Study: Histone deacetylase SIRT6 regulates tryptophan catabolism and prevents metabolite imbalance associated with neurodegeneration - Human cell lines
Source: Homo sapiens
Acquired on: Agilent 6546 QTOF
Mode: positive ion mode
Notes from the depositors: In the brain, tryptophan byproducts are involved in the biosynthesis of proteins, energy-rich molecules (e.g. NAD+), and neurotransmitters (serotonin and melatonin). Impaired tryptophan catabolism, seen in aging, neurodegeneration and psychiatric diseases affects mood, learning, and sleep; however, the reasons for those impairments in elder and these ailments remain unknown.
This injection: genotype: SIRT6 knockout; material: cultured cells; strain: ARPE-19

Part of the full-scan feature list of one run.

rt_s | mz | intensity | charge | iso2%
547 | 989.940 | 1.3e5 | 1 | 18
547 | 988.941 | 1.1e5 | - | -
547 | 990.058 | 1.1e5 | 1 | 25
547 | 989.000 | 9.8e4 | - | -
547 | 988.352 | 9.5e4 | 1 | 33
547 | 933.555 | 8.0e4 | 3 | -
547 | 934.887 | 7.5e4 | 1 | -
547 | 934.056 | 7.4e4 | - | -
547 | 990.175 | 7.2e4 | - | -
547 | 884.738 | 7.0e4 | 1 | -
547 | 989.059 | 6.6e4 | - | -
547 | 935.111 | 6.2e4 | 1 | -
547 | 934.944 | 6.2e4 | 1 | -
547 | 884.790 | 6.0e4 | 1 | -
547 | 934.112 | 5.9e4 | - | -
547 | 990.234 | 5.7e4 | - | -
547 | 991.409 | 5.4e4 | 1 | 35
547 | 933.499 | 5.4e4 | - | -
547 | 988.293 | 5.4e4 | - | -
547 | 884.526 | 4.8e4 | - | -
547 | 884.895 | 4.5e4 | 1 | -
547 | 990.294 | 4.1e4 | - | -
547 | 935.221 | 3.9e4 | 1 | -
547 | 991.468 | 3.8e4 | 1 | -
547 | 935.278 | 3.5e4 | - | -
547 | 884.475 | 3.5e4 | - | -
547 | 992.290 | 3.5e4 | - | -
547 | 884.949 | 3.4e4 | 1 | -
547 | 992.642 | 3.2e4 | 1 | -
547 | 992.583 | 2.9e4 | - | -
547 | 992.114 | 2.9e4 | - | -
547 | 992.232 | 2.7e4 | - | -
547 | 991.994 | 2.5e4 | - | -
547 | 991.582 | 2.5e4 | - | -
547 | 990.410 | 2.3e4 | - | -
547 | 995.108 | 2.3e4 | - | -
547 | 331.208 | 2.2e4 | - | -
547 | 936.443 | 2.2e4 | - | -
547 | 935.389 | 2.1e4 | 2 | -
549 | 157.122 | 5.3e4 | - | -
549 | 993.819 | 2.1e4 | - | -
550 | 307.110 | 1.3e5 | - | -
550 | 329.092 | 1.1e5 | - | -
550 | 917.888 | 2.2e4 | - | -
550 | 991.874 | 2.1e4 | - | -
551 | 197.114 | 1.4e5 | - | -
551 | 351.100 | 8.3e4 | - | -
551 | 830.374 | 3.4e4 | - | -
551 | 895.028 | 3.0e4 | - | -
551 | 830.471 | 2.8e4 | - | -
551 | 885.532 | 2.8e4 | - | -
551 | 852.603 | 2.7e4 | - | -
551 | 830.220 | 2.6e4 | - | -
551 | 885.766 | 2.4e4 | - | -
551 | 929.888 | 2.4e4 | - | -
551 | 325.198 | 2.3e4 | - | -
551 | 968.754 | 2.3e4 | - | -
551 | 781.501 | 2.2e4 | - | -
551 | 852.402 | 2.2e4 | - | -
551 | 832.853 | 2.1e4 | - | -
551 | 968.551 | 2.1e4 | - | -
551 | 929.968 | 2.0e4 | - | -
551 | 894.278 | 1.9e4 | - | -
553 | 286.201 | 9.1e4 | - | -
553 | 269.135 | 4.8e4 | - | -
553 | 830.405 | 3.9e4 | - | -
553 | 916.138 | 3.2e4 | - | -
553 | 830.437 | 3.0e4 | - | -
553 | 916.204 | 3.0e4 | - | -
553 | 916.171 | 3.0e4 | - | -
553 | 805.092 | 2.9e4 | - | -
553 | 781.471 | 2.8e4 | - | -
553 | 805.212 | 2.7e4 | - | -
553 | 830.504 | 2.6e4 | - | -
553 | 948.853 | 2.5e4 | - | -
553 | 795.805 | 2.4e4 | - | -
553 | 781.586 | 2.3e4 | - | -
553 | 856.902 | 2.2e4 | - | -
553 | 968.801 | 2.2e4 | - | -
553 | 917.992 | 2.2e4 | - | -
553 | 968.591 | 2.2e4 | - | -
553 | 885.467 | 2.1e4 | - | -
553 | 894.972 | 2.1e4 | - | -
553 | 873.865 | 2.0e4 | - | -
553 | 930.088 | 2.0e4 | - | -
553 | 781.440 | 2.0e4 | - | -
553 | 873.117 | 1.9e4 | - | -
553 | 775.884 | 1.9e4 | - | -
554 | 830.282 | 3.4e4 | - | -
554 | 885.632 | 3.4e4 | - | -
554 | 983.849 | 3.1e4 | - | -
554 | 916.032 | 2.9e4 | - | -
554 | 857.130 | 2.8e4 | - | -
554 | 781.559 | 2.7e4 | - | -
554 | 948.820 | 2.6e4 | - | -
554 | 856.967 | 2.5e4 | - | -
554 | 983.961 | 2.4e4 | - | -
554 | 968.674 | 2.4e4 | - | -
554 | 830.186 | 2.2e4 | - | -
554 | 983.923 | 2.2e4 | - | -
554 | 805.304 | 2.2e4 | 3 | -
554 | 916.242 | 2.2e4 | - | -
554 | 948.961 | 1.9e4 | - | -
554 | 776.106 | 1.9e4 | - | -
554 | 984.074 | 1.9e4 | - | -
554 | 968.637 | 1.9e4 | - | -
554 | 930.008 | 1.8e4 | - | -
555 | 238.141 | 9.0e4 | - | -
555 | 857.032 | 3.3e4 | - | -
555 | 991.247 | 3.1e4 | - | -
555 | 857.064 | 3.1e4 | - | -
555 | 805.120 | 2.9e4 | - | -
555 | 885.499 | 2.8e4 | - | -
555 | 805.151 | 2.8e4 | 2 | -
555 | 895.094 | 2.8e4 | - | -
555 | 948.749 | 2.6e4 | - | -
555 | 968.717 | 2.5e4 | - | -
555 | 759.257 | 2.3e4 | - | -
555 | 894.239 | 2.2e4 | - | -
555 | 948.928 | 2.2e4 | - | -
555 | 983.777 | 2.1e4 | - | -
555 | 759.287 | 2.0e4 | - | -
555 | 845.296 | 2.0e4 | - | -
556 | 186.221 | 9.7e4 | - | -
556 | 856.999 | 3.3e4 | - | -
556 | 885.567 | 3.3e4 | - | -
556 | 885.599 | 3.2e4 | - | -
556 | 805.244 | 3.1e4 | - | -
556 | 856.935 | 2.3e4 | - | -
556 | 942.242 | 2.3e4 | - | -
556 | 781.619 | 2.3e4 | - | -
556 | 915.964 | 2.1e4 | - | -
556 | 983.998 | 2.1e4 | - | -
556 | 910.643 | 2.0e4 | - | -
556 | 830.157 | 2.0e4 | - | -
556 | 994.325 | 1.9e4 | - | -
556 | 915.930 | 1.9e4 | 3 | -
556 | 759.231 | 1.9e4 | - | -
556 | 885.430 | 1.9e4 | - | -
556 | 805.060 | 1.9e4 | - | -
558 | 830.313 | 4.2e4 | - | -
558 | 857.098 | 3.7e4 | - | -
558 | 948.785 | 3.2e4 | - | -
558 | 991.310 | 2.8e4 | - | -
558 | 916.068 | 2.7e4 | - | -
558 | 781.529 | 2.5e4 | - | -
558 | 983.813 | 2.5e4 | - | -
558 | 852.551 | 2.5e4 | - | -
558 | 852.454 | 2.5e4 | - | -
558 | 805.273 | 2.4e4 | - | -
558 | 857.163 | 2.4e4 | - | -
558 | 918.108 | 2.4e4 | - | -
558 | 813.788 | 2.3e4 | - | -
558 | 948.740 | 2.3e4 | - | -
558 | 915.999 | 2.2e4 | - | -
558 | 778.433 | 2.0e4 | - | -
558 | 761.980 | 2.0e4 | - | -
558 | 759.315 | 2.0e4 | - | -
559 | 830.252 | 3.1e4 | - | -
559 | 916.103 | 3.0e4 | - | -
559 | 830.344 | 3.0e4 | - | -
559 | 942.094 | 3.0e4 | - | -
559 | 948.713 | 2.4e4 | - | -
559 | 873.194 | 2.4e4 | - | -
559 | 948.890 | 2.3e4 | - | -
559 | 781.589 | 2.2e4 | - | -
559 | 778.462 | 2.2e4 | - | -
559 | 948.642 | 2.0e4 | - | -
559 | 759.202 | 1.9e4 | - | -
559 | 983.738 | 1.9e4 | - | -
560 | 852.522 | 3.0e4 | - | -
560 | 983.888 | 2.8e4 | - | -
560 | 917.946 | 2.1e4 | - | -
560 | 857.227 | 2.0e4 | - | -
561 | 857.260 | 1.9e4 | - | -
563 | 478.107 | 1.1e5 | - | -
563 | 795.683 | 2.0e4 | - | -
564 | 205.060 | 1.4e5 | - | -
564 | 183.078 | 9.8e4 | - | -
565 | 273.167 | 1.5e5 | - | -
566 | 281.135 | 3.1e4 | - | -
566 | 832.737 | 2.3e4 | - | -
566 | 873.366 | 2.1e4 | - | -
566 | 813.750 | 1.9e4 | - | -
568 | 179.104 | 5.9e4 | - | -
568 | 986.311 | 2.1e4 | - | -
568 | 873.166 | 1.9e4 | - | -
569 | 185.116 | 1.4e5 | - | -
569 | 167.106 | 6.2e4 | - | -
569 | 873.340 | 2.0e4 | - | -
569 | 795.785 | 2.0e4 | - | -
569 | 873.209 | 2.0e4 | - | -
569 | 297.167 | 2.0e4 | - | -
570 | 325.121 | 6.5e4 | - | -
570 | 347.103 | 5.7e4 | - | -
570 | 356.242 | 2.7e4 | - | -
571 | 317.193 | 1.1e5 | - | -
571 | 832.685 | 2.2e4 | - | -
571 | 852.453 | 2.0e4 | - | -
573 | 130.122 | 1.3e5 | - | -
573 | 171.138 | 1.1e5 | - | -
573 | 852.623 | 2.1e4 | - | -
573 | 852.535 | 2.0e4 | - | -
573 | 917.970 | 1.9e4 | - | -
575 | 813.768 | 2.0e4 | - | -
578 | 161.096 | 1.4e5 | - | -
578 | 284.056 | 9.3e4 | - | -
578 | 179.106 | 4.6e4 | - | -
578 | 873.326 | 2.1e4 | - | -
579 | 425.137 | 2.3e4 | - | -
579 | 852.586 | 2.1e4 | - | -
579 | 832.766 | 1.9e4 | - | -
580 | 342.172 | 3.5e4 | - | -
581 | 262.074 | 5.4e4 | - | -
581 | 237.109 | 4.7e4 | - | -
583 | 312.216 | 2.4e4 | - | -
584 | 873.290 | 2.2e4 | - | -
588 | 171.138 | 2.2e4 | - | -
589 | 252.157 | 1.1e5 | - | -
589 | 230.175 | 7.6e4 | - | -
589 | 986.117 | 2.2e4 | - | -
590 | 402.284 | 4.1e4 | - | -
591 | 335.105 | 3.1e4 | - | -
593 | 246.242 | 1.4e5 | - | -
593 | 329.092 | 4.4e4 | - | -
594 | 144.138 | 1.5e5 | - | -
594 | 307.110 | 6.3e4 | 1 | -
595 | 358.258 | 7.7e4 | 1 | -
598 | 572.142 | 7.8e4 | - | -
598 | 315.177 | 4.9e4 | - | -
598 | 545.205 | 4.7e4 | - | -
598 | 295.151 | 3.1e4 | - | -
598 | 269.135 | 2.7e4 | - | -
599 | 163.075 | 1.4e5 | - | -
599 | 262.237 | 8.5e4 | - | -
599 | 297.167 | 4.3e4 | - | -
600 | 283.114 | 2.4e4 | - | -
600 | 243.156 | 2.2e4 | - | -
603 | 382.258 | 1.9e4 | - | -
604 | 221.114 | 2.1e4 | - | -
605 | 367.131 | 8.9e4 | - | -
605 | 542.251 | 2.9e4 | 1 | -
608 | 223.141 | 6.7e4 | - | -
608 | 201.159 | 5.6e4 | - | -
611 | 314.232 | 7.3e4 | 1 | -
611 | 293.095 | 4.4e4 | - | -
613 | 494.140 | 1.6e5 | - | -
613 | 713.167 | 1.2e5 | - | -
613 | 379.069 | 9.2e4 | 1 | -
613 | 207.543 | 6.2e4 | - | -
613 | 216.529 | 6.2e4 | - | -
613 | 456.179 | 5.9e4 | - | -
613 | 474.166 | 5.7e4 | - | -
613 | 735.149 | 4.4e4 | - | -
613 | 220.067 | 3.4e4 | - | -
613 | 482.158 | 3.0e4 | - | -
613 | 466.200 | 2.9e4 | - | -
613 | 353.229 | 2.8e4 | - | -
613 | 228.056 | 2.8e4 | - | -
613 | 437.028 | 2.4e4 | - | -
613 | 217.527 | 2.4e4 | - | -
613 | 895.011 | 2.2e4 | - | -
613 | 395.043 | 1.9e4 | - | -
615 | 311.146 | 2.8e4 | - | -
616 | 191.104 | 5.0e4 | - | -
618 | 199.132 | 3.9e4 | - | -
618 | 118.094 | 2.8e4 | - | -
618 | 169.122 | 2.0e4 | - | -
619 | 158.961 | 3.6e4 | - | -
619 | 386.289 | 3.4e4 | - | -
620 | 528.235 | 5.4e4 | - | -
620 | 709.195 | 4.3e4 | - | -
620 | 251.125 | 2.7e4 | - | -
621 | 383.251 | 1.2e5 | - | -
621 | 226.180 | 1.2e5 | - | -
621 | 282.146 | 8.7e4 | - | -
621 | 296.146 | 7.7e4 | - | -
621 | 289.248 | 6.2e4 | - | -
621 | 193.119 | 2.7e4 | - | -
621 | 274.164 | 2.6e4 | - | -
625 | 384.273 | 4.6e4 | - | -
626 | 263.122 | 3.5e4 | - | -
631 | 252.193 | 1.0e5 | - | -
631 | 230.211 | 9.2e4 | - | -
631 | 246.152 | 3.9e4 | - | -
631 | 164.107 | 3.1e4 | - | -
633 | 687.214 | 1.4e5 | 1 | -
633 | 190.126 | 3.2e4 | - | -
634 | 285.130 | 7.1e4 | - | -
634 | 151.111 | 2.0e4 | - | -
635 | 61.007 | 5.0e4 | - | -
638 | 185.165 | 4.3e4 | - | -
639 | 173.164 | 5.2e4 | - | -
639 | 213.146 | 4.0e4 | - | -
640 | 410.289 | 2.1e4 | - | -
640 | 327.214 | 2.1e4 | - | -
643 | 506.171 | 1.3e5 | 1 | -
643 | 279.039 | 1.1e5 | - | -
643 | 484.189 | 1.1e5 | 1 | -
643 | 302.115 | 3.4e4 | - | -
643 | 522.144 | 2.8e4 | - | -
644 | 257.172 | 3.1e4 | - | -
645 | 277.127 | 3.8e4 | - | -
645 | 213.102 | 3.1e4 | - | -
645 | 759.018 | 2.0e4 | - | -
646 | 274.273 | 1.2e5 | 1 | -
648 | 191.164 | 1.5e5 | - | -
648 | 59.049 | 2.5e4 | - | -
649 | 230.247 | 2.4e4 | - | -
650 | 457.130 | 9.0e4 | - | -
650 | 386.289 | 7.1e4 | 1 | -
650 | 342.263 | 3.6e4 | - | -
650 | 406.202 | 3.0e4 | - | -
650 | 345.274 | 2.9e4 | - | -
651 | 290.268 | 1.4e5 | 1 | -
651 | 158.154 | 9.3e4 | - | -
653 | 237.157 | 3.6e4 | - | -
653 | 215.175 | 2.8e4 | - | -
653 | 83.060 | 2.3e4 | - | -
655 | 258.206 | 3.5e4 | - | -
655 | 280.187 | 2.5e4 | - | -
655 | 763.679 | 2.4e4 | - | -
655 | 86.096 | 1.9e4 | - | -
657 | 167.012 | 3.2e4 | - | -
657 | 125.986 | 2.4e4 | - | -
657 | 311.219 | 2.0e4 | - | -
658 | 643.224 | 4.4e4 | 1 | -
658 | 118.094 | 3.4e4 | - | -
659 | 365.276 | 7.5e4 | 1 | -
662 | 302.305 | 3.6e4 | - | -
662 | 346.330 | 3.2e4 | - | -
662 | 151.111 | 2.9e4 | - | -
663 | 255.158 | 4.8e4 | - | -
663 | 261.109 | 3.9e4 | - | -
663 | 342.263 | 3.7e4 | 1 | -
664 | 257.172 | 3.2e4 | - | -
664 | 271.153 | 1.9e4 | - | -
665 | 258.278 | 3.6e4 | - | -
665 | 763.345 | 2.6e4 | - | -
667 | 412.304 | 4.2e4 | - | -
667 | 669.203 | 4.2e4 | 1 | -
668 | 119.089 | 5.4e4 | - | -
668 | 118.094 | 3.4e4 | - | -
668 | 643.223 | 2.1e4 | 1 | -
669 | 185.153 | 1.2e5 | 1 | -
669 | 230.211 | 3.8e4 | - | -
669 | 167.143 | 3.0e4 | - | -
669 | 367.068 | 2.8e4 | - | -
669 | 223.109 | 2.3e4 | - | -
669 | 202.180 | 1.9e4 | - | -
670 | 388.305 | 1.0e5 | 1 | -
670 | 335.105 | 3.7e4 | 1 | -
670 | 233.150 | 2.2e4 | - | -
670 | 193.158 | 2.2e4 | - | -
673 | 205.143 | 8.7e4 | - | -
673 | 222.169 | 3.9e4 | - | -
673 | 368.278 | 3.8e4 | - | -
673 | 250.201 | 2.6e4 | - | -
674 | 260.167 | 3.5e4 | - | -
674 | 884.738 | 1.9e4 | 3 | -
675 | 158.154 | 1.5e5 | - | -
675 | 241.179 | 4.5e4 | 1 | -
677 | 250.177 | 9.5e4 | 1 | -
677 | 228.195 | 7.2e4 | 1 | -
677 | 214.252 | 1.9e4 | - | -
677 | 273.253 | 1.9e4 | - | -
678 | 339.177 | 4.2e4 | - | -
678 | 242.284 | 3.9e4 | - | -
678 | 199.180 | 3.1e4 | - | -
679 | 230.247 | 1.3e5 | 1 | -
679 | 239.127 | 2.4e4 | - | -
679 | 297.130 | 2.3e4 | - | -
682 | 228.268 | 3.5e4 | - | -
683 | 224.146 | 1.2e5 | 1 | -
683 | 211.130 | 2.2e4 | - | -
684 | 198.185 | 7.0e4 | 1 | -
684 | 283.093 | 5.1e4 | - | -
684 | 207.135 | 4.7e4 | - | -
684 | 157.122 | 4.6e4 | - | -
684 | 306.169 | 3.1e4 | - | -
684 | 261.111 | 2.4e4 | - | -
684 | 941.974 | 2.3e4 | - | -
684 | 353.137 | 2.2e4 | - | -
684 | 758.684 | 2.1e4 | - | -
685 | 72.081 | 2.0e4 | - | -
687 | 227.200 | 1.2e5 | 1 | -
687 | 227.164 | 2.6e4 | - | -
689 | 272.258 | 1.4e5 | 1 | -
689 | 255.158 | 4.3e4 | - | -
689 | 194.151 | 4.0e4 | - | -
692 | 184.169 | 7.1e4 | - | -
692 | 265.140 | 6.5e4 | 1 | -
693 | 223.063 | 1.1e5 | - | -
693 | 930.481 | 3.1e4 | - | -
694 | 315.214 | 2.0e4 | - | -
695 | 919.491 | 5.6e4 | 1 | -
695 | 181.122 | 2.3e4 | - | -
697 | 355.245 | 8.3e4 | 1 | -
697 | 333.263 | 4.4e4 | - | -
697 | 251.172 | 2.9e4 | - | -
